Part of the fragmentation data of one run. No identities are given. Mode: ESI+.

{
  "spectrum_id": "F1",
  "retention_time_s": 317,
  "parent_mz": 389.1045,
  "msms": {"149.0243": 8, "167.0362": 11, "207.0160": 20, "208.0163": 4, "223.0486": 34, "224.0500": 6, "225.0281": 100, "226.0289": 20, "227.0236": 10, "281.0392": 10, "283.0197": 6, "299.0508": 34, "300.0515": 9, "301.0490": 5}
}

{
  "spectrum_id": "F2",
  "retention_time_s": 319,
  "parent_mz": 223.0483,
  "msms": {"73.0189": 6, "151.0036": 7, "169.0175": 11, "190.9835": 74, "191.9854": 11, "192.9824": 7, "196.9586": 9, "198.9743": 4, "207.0167": 64, "208.0164": 4, "208.9957": 100, "209.9960": 11, "210.9932": 8, "214.9689": 6}
}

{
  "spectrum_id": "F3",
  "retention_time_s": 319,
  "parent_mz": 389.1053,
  "msms": {"149.0244": 8, "167.0365": 9, "207.0161": 19, "223.0487": 32, "224.0492": 7, "225.0281": 100, "226.0287": 20, "227.0239": 11, "281.0392": 10, "283.0200": 6, "284.9986": 4, "299.0513": 32, "300.0517": 9, "301.0493": 5}
}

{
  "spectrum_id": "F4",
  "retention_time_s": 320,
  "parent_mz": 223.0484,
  "msms": {"91.0285": 6, "136.9860": 6, "151.0040": 6, "169.0175": 9, "189.0110": 6, "190.9838": 72, "191.9836": 7, "192.9818": 6, "196.9573": 10, "207.0163": 82, "208.9958": 100, "209.9955": 27, "210.9929": 9, "214.9725": 6}
}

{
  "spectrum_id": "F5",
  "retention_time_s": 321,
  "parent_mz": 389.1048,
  "msms": {"149.0243": 9, "167.0363": 9, "207.0160": 14, "223.0483": 31, "224.0495": 5, "225.0282": 100, "226.0286": 19, "227.0241": 11, "281.0392": 8, "283.0176": 9, "284.9995": 4, "299.0504": 31, "300.0509": 8, "301.0493": 4}
}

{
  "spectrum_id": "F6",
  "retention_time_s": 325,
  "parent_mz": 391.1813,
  "msms": {"149.0243": 10, "167.0331": 10, "168.0385": 5, "207.0172": 7, "208.0161": 5, "223.0508": 31, "224.0486": 7, "225.0292": 100, "226.0278": 14, "227.0138": 10, "281.0408": 6, "299.0487": 15, "300.0525": 8, "391.1813": 15}
}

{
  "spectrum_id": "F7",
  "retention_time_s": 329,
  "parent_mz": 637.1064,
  "msms": {"333.0630": 8, "351.1932": 5, "621.1583": 20, "622.1660": 7, "637.1091": 100}
}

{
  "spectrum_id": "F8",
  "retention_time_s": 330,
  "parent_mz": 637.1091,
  "msms": {"209.0613": 4, "619.0932": 5, "621.1569": 6, "635.2860": 4, "637.1092": 100}
}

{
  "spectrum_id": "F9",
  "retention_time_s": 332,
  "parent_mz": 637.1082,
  "msms": {"621.1619": 5, "635.2921": 8, "637.1057": 100}
}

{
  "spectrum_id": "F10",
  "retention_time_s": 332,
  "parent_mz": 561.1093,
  "msms": {"181.0648": 4, "559.1404": 8, "559.2914": 4, "559.5063": 4, "561.1096": 100}
}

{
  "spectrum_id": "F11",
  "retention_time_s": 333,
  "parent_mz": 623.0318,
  "msms": {"289.9323": 9, "331.9443": 13, "351.9519": 10, "393.9639": 23, "413.9704": 17, "415.9669": 14, "455.9825": 20, "457.9781": 6, "475.9893": 25, "477.9862": 38, "540.0041": 100, "541.0059": 9, "558.0148": 33, "623.0311": 78}
}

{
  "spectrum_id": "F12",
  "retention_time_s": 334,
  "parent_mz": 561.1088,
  "msms": {"263.1266": 5, "561.1077": 100}
}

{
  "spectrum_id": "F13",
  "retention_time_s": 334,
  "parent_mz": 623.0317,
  "msms": {"289.9326": 9, "331.9445": 14, "351.9511": 10, "393.9642": 26, "413.9705": 15, "415.9673": 14, "455.9831": 23, "457.9798": 7, "475.9896": 20, "477.9859": 39, "540.0040": 100, "541.0063": 10, "558.0152": 33, "623.0315": 84}
}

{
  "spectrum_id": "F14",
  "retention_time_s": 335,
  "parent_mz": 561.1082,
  "msms": {"559.1325": 4, "559.2907": 4, "561.1092": 100}
}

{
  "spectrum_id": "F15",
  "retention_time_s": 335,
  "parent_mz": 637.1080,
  "msms": {"619.1003": 3, "620.1041": 5, "621.1622": 3, "635.2504": 4, "635.3041": 9, "637.1064": 100}
}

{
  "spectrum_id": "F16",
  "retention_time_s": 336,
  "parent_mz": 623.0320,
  "msms": {"289.9320": 8, "331.9454": 13, "351.9518": 10, "393.9646": 24, "413.9710": 16, "415.9671": 15, "455.9834": 21, "457.9799": 6, "475.9899": 24, "477.9855": 38, "540.0045": 100, "541.0067": 8, "558.0145": 31, "623.0312": 78}
}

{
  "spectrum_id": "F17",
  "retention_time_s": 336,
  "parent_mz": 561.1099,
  "msms": {"263.1335": 4, "559.1260": 5, "559.2973": 5, "561.1084": 100}
}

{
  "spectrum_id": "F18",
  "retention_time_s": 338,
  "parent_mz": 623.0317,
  "msms": {"289.9316": 8, "331.9450": 14, "351.9512": 10, "393.9646": 25, "413.9707": 16, "415.9670": 14, "455.9831": 22, "457.9784": 6, "475.9900": 24, "477.9855": 41, "540.0042": 100, "541.0076": 10, "558.0150": 35, "623.0318": 88}
}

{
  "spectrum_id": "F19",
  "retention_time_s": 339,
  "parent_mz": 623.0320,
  "msms": {"289.9315": 9, "331.9445": 14, "351.9523": 9, "393.9646": 23, "413.9707": 16, "415.9662": 14, "455.9824": 22, "457.9789": 6, "475.9909": 22, "477.9856": 39, "540.0042": 100, "541.0068": 8, "558.0148": 34, "623.0313": 79}
}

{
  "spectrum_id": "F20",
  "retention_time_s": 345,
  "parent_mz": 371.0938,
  "msms": {"73.0187": 14, "91.0302": 11, "266.9880": 32, "268.9652": 38, "281.0399": 10, "283.0192": 25, "284.9987": 100, "285.9993": 20, "299.0526": 34, "300.0489": 13, "301.0486": 11, "324.3156": 13, "355.0656": 13, "368.4213": 13}
}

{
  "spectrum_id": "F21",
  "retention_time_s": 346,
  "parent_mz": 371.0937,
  "msms": {"73.0184": 21, "167.0358": 8, "225.0262": 7, "266.9854": 41, "268.9663": 19, "269.9664": 8, "281.0389": 11, "283.0197": 15, "284.9976": 100, "285.9979": 28, "286.9962": 13, "299.0509": 38, "300.0521": 15, "303.0099": 9}
}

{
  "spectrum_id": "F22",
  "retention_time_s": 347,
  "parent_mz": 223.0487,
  "msms": {"73.0179": 6, "151.0049": 7, "169.0153": 9, "190.9841": 55, "191.9862": 6, "192.9813": 5, "194.9778": 4, "196.9587": 6, "207.0159": 62, "208.0175": 4, "208.9957": 100, "209.9951": 13, "210.9928": 7, "214.9708": 7}
}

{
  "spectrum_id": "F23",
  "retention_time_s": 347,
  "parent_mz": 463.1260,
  "msms": {"207.0163": 18, "223.0485": 52, "224.0499": 13, "225.0280": 98, "226.0291": 23, "227.0240": 11, "281.0395": 29, "282.0405": 8, "283.0212": 12, "284.9986": 14, "299.0508": 100, "300.0517": 32, "301.0492": 15, "355.0614": 8}
}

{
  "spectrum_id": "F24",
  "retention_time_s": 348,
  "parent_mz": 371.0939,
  "msms": {"73.0181": 25, "91.0311": 11, "149.0240": 11, "167.0368": 12, "266.9858": 42, "267.9886": 13, "268.9676": 37, "269.9652": 11, "281.0405": 15, "283.0197": 15, "284.9978": 100, "285.9992": 29, "286.9952": 22, "299.0516": 37}
}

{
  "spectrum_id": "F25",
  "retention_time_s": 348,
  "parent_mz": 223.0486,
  "msms": {"73.0194": 5, "151.0033": 7, "169.0157": 12, "170.9963": 5, "190.9841": 85, "191.9842": 9, "192.9794": 4, "196.9591": 6, "207.0154": 56, "208.0183": 5, "208.9953": 100, "209.9965": 12, "210.9934": 7, "214.9707": 6}
}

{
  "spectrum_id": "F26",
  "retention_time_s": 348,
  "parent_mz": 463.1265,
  "msms": {"167.0363": 8, "207.0156": 19, "223.0483": 56, "224.0492": 14, "225.0279": 100, "226.0287": 25, "227.0240": 12, "281.0392": 30, "282.0399": 10, "283.0206": 12, "284.9989": 15, "299.0508": 99, "300.0515": 33, "301.0483": 16}
}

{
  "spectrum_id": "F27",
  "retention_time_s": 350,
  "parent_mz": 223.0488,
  "msms": {"169.0152": 25, "190.9847": 58, "207.0162": 87, "208.0181": 14, "208.9955": 100, "209.9983": 24, "210.9959": 20}
}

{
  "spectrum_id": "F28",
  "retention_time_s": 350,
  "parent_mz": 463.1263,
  "msms": {"207.0159": 12, "223.0485": 48, "224.0484": 14, "225.0284": 100, "226.0287": 20, "227.0214": 9, "281.0391": 26, "282.0410": 7, "283.0189": 12, "284.9992": 15, "299.0509": 88, "300.0516": 26, "301.0503": 18, "355.0616": 6}
}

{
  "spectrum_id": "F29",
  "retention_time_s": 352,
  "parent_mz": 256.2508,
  "msms": {"74.0336": 5, "81.0426": 4, "83.0593": 4, "88.0496": 13, "102.0659": 12, "158.1290": 4, "256.2507": 100}
}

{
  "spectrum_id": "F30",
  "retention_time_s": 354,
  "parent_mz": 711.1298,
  "msms": {"199.1634": 2, "231.0663": 3, "353.1486": 2, "537.4821": 2, "711.1284": 100}
}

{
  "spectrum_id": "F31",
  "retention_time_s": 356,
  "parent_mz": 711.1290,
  "msms": {"121.0048": 3, "203.0706": 3, "302.1050": 4, "353.2641": 3, "519.2572": 3, "711.1296": 100}
}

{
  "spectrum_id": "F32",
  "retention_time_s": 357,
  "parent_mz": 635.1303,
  "msms": {"225.0319": 1, "253.1298": 1, "283.2540": 1, "304.2476": 3, "353.2600": 14, "354.2632": 3, "632.4240": 1, "633.1594": 3, "633.4520": 8, "635.1294": 100}
}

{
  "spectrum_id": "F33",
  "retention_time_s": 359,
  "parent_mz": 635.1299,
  "msms": {"223.0475": 1, "300.0557": 1, "304.2511": 1, "353.2586": 6, "354.2598": 1, "355.0634": 1, "357.0605": 1, "617.1210": 1, "619.1299": 1, "633.1588": 2, "633.4583": 12, "635.1303": 100}
}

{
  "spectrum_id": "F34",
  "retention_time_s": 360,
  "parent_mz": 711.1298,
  "msms": {"231.0644": 2, "693.1196": 2, "695.1080": 2, "709.1567": 3, "709.3946": 2, "711.1296": 100}
}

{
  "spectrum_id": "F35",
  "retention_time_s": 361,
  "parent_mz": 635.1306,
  "msms": {"353.2539": 3, "355.0612": 2, "617.1235": 1, "633.1511": 3, "633.4529": 10, "635.1290": 100}
}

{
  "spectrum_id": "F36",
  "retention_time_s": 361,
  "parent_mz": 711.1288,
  "msms": {"537.4824": 2, "693.1146": 2, "695.1148": 2, "709.1553": 2, "711.1304": 100}
}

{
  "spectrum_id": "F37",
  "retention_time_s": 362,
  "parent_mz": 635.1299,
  "msms": {"211.0819": 3, "633.1492": 7, "633.4597": 18, "635.1296": 100}
}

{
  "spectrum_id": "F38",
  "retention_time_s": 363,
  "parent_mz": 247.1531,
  "msms": {"103.0291": 7, "107.0358": 13, "120.0587": 15, "124.0640": 100, "148.0663": 14, "154.0526": 22, "165.0940": 13, "172.0949": 5}
}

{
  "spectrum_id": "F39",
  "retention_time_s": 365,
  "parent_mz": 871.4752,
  "msms": {"109.0786": 3, "176.9734": 3, "243.2164": 3, "256.9448": 5, "274.9576": 91, "299.2481": 100, "300.2507": 22, "301.2528": 3, "348.9940": 5, "555.2037": 2, "573.2190": 65, "574.2241": 20, "575.2253": 5, "871.4736": 13}
}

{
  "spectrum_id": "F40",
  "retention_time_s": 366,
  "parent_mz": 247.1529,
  "msms": {"83.0328": 7, "98.0364": 5, "107.0362": 16, "120.0583": 17, "124.0640": 100, "148.0670": 21, "149.0638": 4, "154.0550": 13, "165.0960": 8}
}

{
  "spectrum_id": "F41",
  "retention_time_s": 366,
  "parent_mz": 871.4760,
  "msms": {"194.9831": 3, "256.9449": 10, "274.9570": 75, "275.9590": 5, "299.2473": 100, "300.2510": 21, "301.2484": 3, "348.9972": 5, "555.2072": 6, "573.2189": 67, "574.2219": 23, "575.2298": 3, "868.6144": 3, "871.4745": 12}
}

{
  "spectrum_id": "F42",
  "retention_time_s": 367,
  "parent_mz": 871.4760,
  "msms": {"243.2222": 3, "256.9437": 6, "274.9570": 72, "275.9611": 4, "299.2476": 100, "300.2509": 23, "349.0029": 4, "555.2042": 4, "573.2189": 63, "574.2220": 20, "575.2214": 3, "867.6113": 6, "868.5967": 3, "871.4754": 17}
}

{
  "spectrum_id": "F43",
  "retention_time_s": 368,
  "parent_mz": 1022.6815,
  "msms": {"127.0166": 17, "173.0017": 26, "227.1614": 22, "328.1764": 17, "338.2218": 31, "356.2339": 20, "441.2660": 40, "451.3140": 33, "469.3226": 20, "554.3514": 21, "582.4123": 28, "685.4521": 100, "686.4550": 40, "1022.6829": 84}
}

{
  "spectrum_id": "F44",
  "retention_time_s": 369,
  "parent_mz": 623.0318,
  "msms": {"289.9334": 7, "331.9453": 12, "351.9518": 8, "393.9647": 22, "413.9712": 15, "415.9664": 13, "455.9827": 21, "457.9784": 6, "475.9893": 23, "477.9854": 39, "540.0040": 100, "541.0076": 9, "558.0143": 34, "623.0313": 87}
}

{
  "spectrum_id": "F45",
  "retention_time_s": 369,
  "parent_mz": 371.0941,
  "msms": {"73.0183": 26, "167.0364": 10, "266.9859": 36, "267.9857": 10, "268.9669": 35, "269.9675": 9, "281.0398": 10, "283.0207": 14, "284.9977": 100, "285.9987": 19, "286.9965": 14, "299.0502": 37, "300.0522": 11, "303.0089": 13}
}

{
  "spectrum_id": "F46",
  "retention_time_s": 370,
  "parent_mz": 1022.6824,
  "msms": {"227.1608": 41, "299.0415": 33, "328.1757": 25, "338.2230": 31, "356.2348": 19, "441.2658": 48, "442.2666": 20, "451.3121": 20, "469.3197": 36, "554.3484": 20, "582.4053": 26, "685.4539": 97, "686.4544": 59, "1022.6832": 100}
}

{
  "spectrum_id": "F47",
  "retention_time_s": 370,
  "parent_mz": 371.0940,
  "msms": {"73.0182": 23, "149.0240": 10, "167.0361": 11, "266.9867": 39, "267.9880": 9, "268.9670": 30, "269.9675": 9, "281.0393": 13, "283.0197": 14, "284.9981": 100, "285.9992": 22, "286.9952": 15, "299.0515": 39, "300.0524": 12}
}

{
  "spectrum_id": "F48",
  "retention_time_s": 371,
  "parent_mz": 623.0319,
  "msms": {"331.9441": 12, "351.9520": 10, "393.9639": 24, "413.9713": 14, "415.9657": 15, "455.9829": 18, "457.9790": 8, "475.9908": 21, "477.9857": 39, "540.0042": 100, "541.0066": 9, "558.0147": 32, "559.1297": 9, "623.0315": 87}
}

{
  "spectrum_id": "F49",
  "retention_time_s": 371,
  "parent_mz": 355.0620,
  "msms": {"73.0177": 28, "74.0204": 4, "91.0312": 11, "250.9552": 9, "266.9865": 39, "267.9851": 6, "268.9669": 46, "269.9692": 11, "270.9620": 9, "284.9984": 100, "285.9998": 22, "286.9957": 18, "303.0121": 14, "304.0103": 4}
}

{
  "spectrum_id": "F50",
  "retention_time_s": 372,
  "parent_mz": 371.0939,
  "msms": {"73.0182": 28, "167.0366": 11, "266.9868": 48, "267.9873": 12, "268.9669": 42, "269.9663": 11, "281.0399": 13, "283.0201": 16, "284.9984": 100, "285.9988": 25, "286.9956": 15, "299.0509": 42, "300.0515": 13, "303.0093": 10}
}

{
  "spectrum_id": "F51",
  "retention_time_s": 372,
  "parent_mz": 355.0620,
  "msms": {"73.0182": 25, "91.0303": 12, "250.9510": 6, "266.9864": 41, "267.9871": 6, "268.9685": 39, "269.9656": 6, "270.9634": 5, "284.9987": 100, "285.9982": 27, "286.9952": 14, "303.0101": 7, "304.0124": 4, "355.0648": 4}
}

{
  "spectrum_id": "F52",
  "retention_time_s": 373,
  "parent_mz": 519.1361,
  "msms": {"147.0447": 13, "149.0241": 31, "167.0370": 29, "225.0275": 13, "239.0811": 10, "281.0382": 27, "282.0393": 9, "283.0206": 12, "299.0507": 100, "300.0518": 28, "301.0505": 15, "344.9677": 23, "345.9684": 7, "359.0196": 9}
}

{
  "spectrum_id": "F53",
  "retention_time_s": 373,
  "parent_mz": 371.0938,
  "msms": {"73.0181": 26, "167.0363": 12, "266.9868": 41, "267.9870": 11, "268.9669": 40, "269.9672": 10, "281.0399": 13, "283.0202": 15, "284.9984": 100, "285.9986": 22, "286.9958": 14, "299.0507": 42, "300.0515": 11, "303.0087": 13}
}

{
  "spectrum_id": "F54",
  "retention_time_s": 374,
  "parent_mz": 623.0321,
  "msms": {"289.9326": 8, "331.9445": 13, "351.9523": 9, "393.9641": 25, "413.9710": 15, "415.9658": 13, "455.9834": 18, "457.9791": 6, "475.9893": 23, "477.9856": 37, "540.0039": 100, "541.0062": 9, "558.0153": 30, "623.0315": 79}
}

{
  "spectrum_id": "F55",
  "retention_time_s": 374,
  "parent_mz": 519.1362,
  "msms": {"149.0235": 26, "167.0361": 46, "225.0278": 21, "239.0821": 13, "281.0394": 29, "282.0402": 11, "283.0176": 11, "299.0508": 100, "300.0511": 30, "301.0474": 27, "344.9685": 36, "359.0205": 18, "516.3940": 31, "517.3702": 12}
}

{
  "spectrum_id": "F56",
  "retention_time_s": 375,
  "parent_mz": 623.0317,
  "msms": {"289.9325": 8, "331.9449": 13, "351.9520": 9, "393.9643": 25, "413.9706": 14, "415.9676": 12, "455.9830": 22, "457.9796": 7, "475.9902": 23, "477.9852": 39, "540.0038": 100, "541.0066": 9, "558.0146": 32, "623.0319": 82}
}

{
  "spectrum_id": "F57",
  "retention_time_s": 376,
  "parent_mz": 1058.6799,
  "msms": {"707.4258": 1, "814.4894": 1, "945.6017": 1, "1058.6793": 100}
}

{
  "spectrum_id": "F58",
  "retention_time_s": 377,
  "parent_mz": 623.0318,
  "msms": {"289.9326": 6, "331.9454": 13, "351.9521": 9, "393.9642": 24, "413.9713": 15, "415.9661": 16, "455.9837": 17, "457.9796": 7, "475.9900": 22, "477.9861": 37, "540.0040": 100, "541.0031": 9, "558.0156": 34, "623.0319": 86}
}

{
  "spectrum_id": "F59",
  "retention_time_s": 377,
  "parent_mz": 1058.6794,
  "msms": {"299.2542": 1, "707.4344": 1, "814.4866": 1, "1058.6783": 100}
}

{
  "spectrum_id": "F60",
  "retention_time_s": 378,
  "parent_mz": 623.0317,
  "msms": {"289.9326": 8, "331.9449": 12, "351.9516": 10, "393.9650": 25, "413.9706": 15, "415.9661": 14, "455.9837": 22, "457.9792": 6, "475.9902": 25, "477.9858": 39, "540.0038": 100, "541.0067": 9, "558.0151": 32, "623.0320": 78}
}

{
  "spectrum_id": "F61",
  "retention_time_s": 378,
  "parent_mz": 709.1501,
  "msms": {"207.0842": 1, "225.0495": 1, "282.0457": 1, "286.9974": 1, "300.0546": 1, "355.0623": 1, "356.0617": 1, "357.0586": 2, "537.4954": 1, "707.1908": 2, "707.4478": 1, "707.4913": 1, "709.1492": 100}
}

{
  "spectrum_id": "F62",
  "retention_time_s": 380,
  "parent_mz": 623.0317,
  "msms": {"289.9334": 8, "331.9445": 12, "351.9518": 9, "393.9645": 27, "413.9708": 17, "415.9680": 15, "455.9837": 22, "457.9798": 7, "475.9896": 23, "477.9855": 41, "540.0036": 100, "541.0056": 8, "558.0150": 32, "623.0312": 86}
}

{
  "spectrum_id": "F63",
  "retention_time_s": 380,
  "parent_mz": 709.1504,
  "msms": {"223.0496": 1, "285.0033": 1, "301.0491": 1, "356.0605": 1, "358.0586": 1, "537.4859": 1, "707.1866": 1, "707.3914": 1, "707.4653": 1, "709.1493": 100}
}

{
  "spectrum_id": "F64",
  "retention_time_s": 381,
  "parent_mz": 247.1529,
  "msms": {"98.0361": 3, "103.0286": 5, "107.0364": 6, "120.0575": 7, "124.0645": 100, "148.0673": 22, "149.0720": 4, "153.0454": 3, "154.0529": 10, "165.0932": 9}
}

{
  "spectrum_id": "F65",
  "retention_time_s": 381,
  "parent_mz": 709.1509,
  "msms": {"73.0179": 1, "299.0470": 1, "355.0605": 1, "356.0625": 1, "357.0622": 1, "361.0193": 1, "381.2876": 1, "691.1447": 1, "692.1415": 1, "705.5172": 1, "706.5245": 1, "707.1880": 2, "707.4720": 1, "709.1503": 100}
}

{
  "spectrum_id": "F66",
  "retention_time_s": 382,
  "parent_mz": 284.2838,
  "msms": {"69.0410": 2, "88.0488": 12, "102.0668": 5, "114.0670": 3, "116.0829": 7, "284.2831": 100}
}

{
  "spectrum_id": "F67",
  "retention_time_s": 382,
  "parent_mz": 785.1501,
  "msms": {"167.0364": 2, "184.0528": 2, "357.0437": 2, "359.0158": 1, "360.0176": 1, "361.0209": 1, "381.2926": 1, "417.0305": 2, "767.1503": 2, "783.6320": 1, "785.1485": 100}
}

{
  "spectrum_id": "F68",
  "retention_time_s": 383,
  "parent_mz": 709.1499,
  "msms": {"223.0479": 1, "299.0528": 1, "353.2460": 1, "357.0613": 1, "381.2902": 2, "537.4812": 1, "691.1335": 1, "692.1461": 3, "705.5060": 3, "706.3833": 1, "706.5047": 2, "707.1827": 3, "707.4799": 1, "709.1489": 100}
}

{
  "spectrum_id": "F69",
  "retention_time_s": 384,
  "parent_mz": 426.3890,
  "msms": {"71.0570": 6, "85.0745": 4, "138.1063": 73, "139.1111": 6, "166.1028": 53, "184.1156": 45, "185.1199": 7, "240.2553": 19, "242.2710": 100, "243.2726": 11, "380.3853": 30, "381.3825": 16, "408.3785": 7}
}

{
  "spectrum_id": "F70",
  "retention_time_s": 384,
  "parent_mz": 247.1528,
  "msms": {"83.0327": 5, "98.0359": 4, "107.0367": 10, "120.0577": 13, "121.0633": 3, "124.0641": 100, "125.0685": 4, "148.0663": 29, "153.0462": 3, "154.0542": 12, "165.0947": 16}
}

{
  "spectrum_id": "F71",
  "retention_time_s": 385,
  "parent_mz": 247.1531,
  "msms": {"83.0321": 4, "107.0373": 11, "120.0587": 11, "124.0639": 100, "125.0645": 6, "148.0669": 47, "154.0538": 9, "165.0948": 10}
}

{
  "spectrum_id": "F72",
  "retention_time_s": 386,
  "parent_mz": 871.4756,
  "msms": {"243.2184": 3, "256.9458": 6, "274.9572": 80, "275.9592": 5, "299.2477": 100, "300.2509": 20, "301.2541": 3, "348.9987": 6, "555.2111": 4, "556.2126": 2, "573.2184": 76, "574.2224": 24, "575.2263": 4, "871.4717": 16}
}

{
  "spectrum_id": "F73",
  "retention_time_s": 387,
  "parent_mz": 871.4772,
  "msms": {"194.9859": 3, "243.2172": 4, "256.9463": 6, "274.9578": 79, "275.9618": 4, "299.2477": 100, "300.2499": 26, "301.2545": 4, "348.9944": 5, "555.2019": 5, "573.2173": 85, "574.2217": 20, "575.2255": 7, "871.4747": 16}
}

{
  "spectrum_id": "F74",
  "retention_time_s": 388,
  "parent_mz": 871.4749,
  "msms": {"194.9858": 3, "256.9495": 7, "261.2304": 3, "274.9579": 84, "299.2479": 100, "300.2480": 16, "301.2532": 4, "348.9977": 6, "401.2026": 3, "555.2101": 6, "573.2180": 74, "574.2194": 18, "575.2248": 3, "871.4721": 19}
}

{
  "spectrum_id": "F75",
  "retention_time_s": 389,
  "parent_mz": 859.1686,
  "msms": {"198.0390": 4, "274.9578": 11, "285.2314": 11, "299.2519": 12, "313.2623": 5, "360.1822": 4, "537.4927": 4, "559.2064": 11, "573.2197": 13, "857.4476": 6, "859.1717": 100}
}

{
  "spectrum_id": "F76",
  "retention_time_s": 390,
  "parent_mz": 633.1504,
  "msms": {"223.0491": 2, "225.0465": 1, "284.9994": 1, "286.9947": 1, "299.0513": 2, "301.0500": 2, "355.0607": 2, "356.0617": 1, "357.0597": 4, "358.0568": 1, "359.0214": 1, "361.0202": 1, "631.4771": 1, "633.1498": 100}
}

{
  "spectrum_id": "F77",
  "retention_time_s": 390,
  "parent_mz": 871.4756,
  "msms": {"194.9878": 5, "243.2190": 3, "256.9442": 6, "274.9570": 81, "275.9591": 4, "299.2478": 100, "300.2505": 21, "348.9972": 4, "555.2043": 5, "573.2178": 80, "574.2214": 21, "575.2292": 3, "633.1459": 4, "871.4747": 15}
}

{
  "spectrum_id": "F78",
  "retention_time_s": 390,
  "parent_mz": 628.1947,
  "msms": {"223.0487": 47, "224.0490": 12, "225.0283": 28, "281.0392": 13, "284.9981": 39, "285.9996": 12, "299.0505": 50, "300.0508": 14, "355.0619": 100, "356.0618": 38, "357.0605": 19, "359.0203": 27, "371.0928": 15, "429.0838": 10}
}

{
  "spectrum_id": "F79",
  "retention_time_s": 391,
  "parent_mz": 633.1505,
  "msms": {"223.0489": 3, "225.0345": 2, "225.0410": 2, "284.9985": 2, "286.9968": 2, "299.0515": 3, "300.0521": 2, "301.0496": 2, "355.0619": 3, "356.0619": 3, "357.0593": 6, "358.0605": 2, "361.0179": 1, "633.1501": 100}
}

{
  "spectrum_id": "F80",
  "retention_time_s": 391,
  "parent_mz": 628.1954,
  "msms": {"223.0489": 53, "224.0495": 14, "225.0289": 29, "266.9863": 12, "281.0393": 13, "284.9984": 44, "285.9982": 11, "299.0510": 53, "300.0517": 15, "355.0621": 100, "356.0624": 40, "357.0597": 22, "359.0214": 27, "371.0935": 18}
}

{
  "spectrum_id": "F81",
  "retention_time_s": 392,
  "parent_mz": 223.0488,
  "msms": {"73.0175": 3, "118.9747": 3, "151.0041": 5, "169.0170": 9, "189.0029": 3, "190.9838": 53, "191.9843": 3, "192.9813": 5, "196.9589": 5, "207.0164": 52, "208.0165": 7, "208.9955": 100, "209.9962": 10, "210.9927": 9}
}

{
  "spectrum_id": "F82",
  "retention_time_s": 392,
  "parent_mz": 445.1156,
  "msms": {"73.0184": 31, "147.0451": 21, "149.0248": 53, "167.0362": 63, "168.0377": 13, "225.0282": 62, "226.0278": 17, "299.0514": 15, "324.9770": 20, "341.0092": 37, "342.9892": 30, "359.0203": 100, "360.0184": 44, "361.0198": 16}
}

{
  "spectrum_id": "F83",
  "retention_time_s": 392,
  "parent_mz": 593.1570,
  "msms": {"73.0185": 16, "149.0240": 32, "167.0365": 32, "221.0690": 23, "239.0811": 56, "266.9875": 27, "284.9979": 99, "285.9984": 28, "299.0508": 59, "300.0508": 17, "355.0613": 100, "356.0620": 39, "357.0595": 23, "418.9896": 21}
}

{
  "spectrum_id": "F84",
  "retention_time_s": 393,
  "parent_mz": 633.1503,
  "msms": {"223.0486": 3, "224.0491": 2, "225.0311": 2, "284.9986": 3, "286.9961": 2, "299.0520": 3, "300.0510": 2, "301.0486": 3, "355.0616": 4, "356.0625": 3, "357.0599": 6, "358.0596": 2, "361.0186": 2, "633.1500": 100}
}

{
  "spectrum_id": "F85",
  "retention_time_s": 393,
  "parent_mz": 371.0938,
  "msms": {"73.0181": 22, "91.0314": 9, "167.0367": 11, "266.9864": 46, "267.9870": 12, "268.9666": 34, "281.0414": 12, "283.0199": 13, "284.9988": 100, "285.9977": 30, "286.9968": 17, "299.0510": 42, "300.0522": 12, "303.0093": 12}
}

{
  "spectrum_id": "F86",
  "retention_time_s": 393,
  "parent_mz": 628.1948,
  "msms": {"223.0485": 53, "224.0490": 12, "225.0285": 30, "266.9865": 12, "281.0393": 15, "284.9985": 46, "285.9987": 13, "299.0510": 54, "300.0517": 16, "355.0615": 100, "356.0620": 41, "357.0592": 20, "359.0204": 27, "371.0928": 15}
}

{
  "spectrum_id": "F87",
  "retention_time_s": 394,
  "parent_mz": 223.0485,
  "msms": {"73.0183": 5, "132.9910": 4, "151.0044": 7, "169.0159": 11, "190.9837": 69, "191.9848": 7, "192.9800": 7, "196.9587": 9, "207.0161": 59, "208.0164": 7, "208.9959": 100, "209.9960": 11, "210.9933": 10, "214.9708": 4}
}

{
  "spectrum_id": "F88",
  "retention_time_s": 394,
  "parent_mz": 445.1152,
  "msms": {"73.0185": 34, "91.0315": 14, "147.0452": 26, "149.0242": 61, "167.0362": 68, "225.0283": 62, "226.0291": 16, "324.9762": 20, "341.0094": 36, "342.0092": 11, "342.9897": 31, "359.0197": 100, "360.0208": 29, "361.0179": 20}
}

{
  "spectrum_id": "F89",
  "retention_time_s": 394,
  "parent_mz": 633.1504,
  "msms": {"223.0485": 4, "225.0305": 3, "284.9984": 3, "285.9987": 2, "286.9969": 3, "299.0518": 3, "300.0522": 2, "301.0493": 3, "355.0616": 4, "356.0625": 3, "357.0603": 7, "358.0606": 2, "361.0195": 2, "633.1496": 100}
}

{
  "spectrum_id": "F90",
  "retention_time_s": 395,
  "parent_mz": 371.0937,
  "msms": {"73.0182": 21, "167.0361": 11, "266.9862": 47, "267.9869": 11, "268.9666": 36, "269.9657": 9, "281.0390": 12, "283.0189": 18, "284.9980": 100, "285.9982": 21, "286.9952": 15, "299.0504": 41, "300.0519": 10, "303.0087": 11}
}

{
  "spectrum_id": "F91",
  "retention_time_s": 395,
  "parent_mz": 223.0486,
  "msms": {"73.0181": 4, "132.9916": 4, "151.0031": 5, "169.0155": 11, "190.9840": 63, "191.9850": 6, "192.9809": 5, "196.9577": 5, "207.0163": 57, "208.0174": 6, "208.9958": 100, "209.9958": 13, "210.9942": 8, "214.9715": 4}
}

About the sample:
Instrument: impact HD
Run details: run type: pooled QC
Study: Human Skin Microbiome Isolates
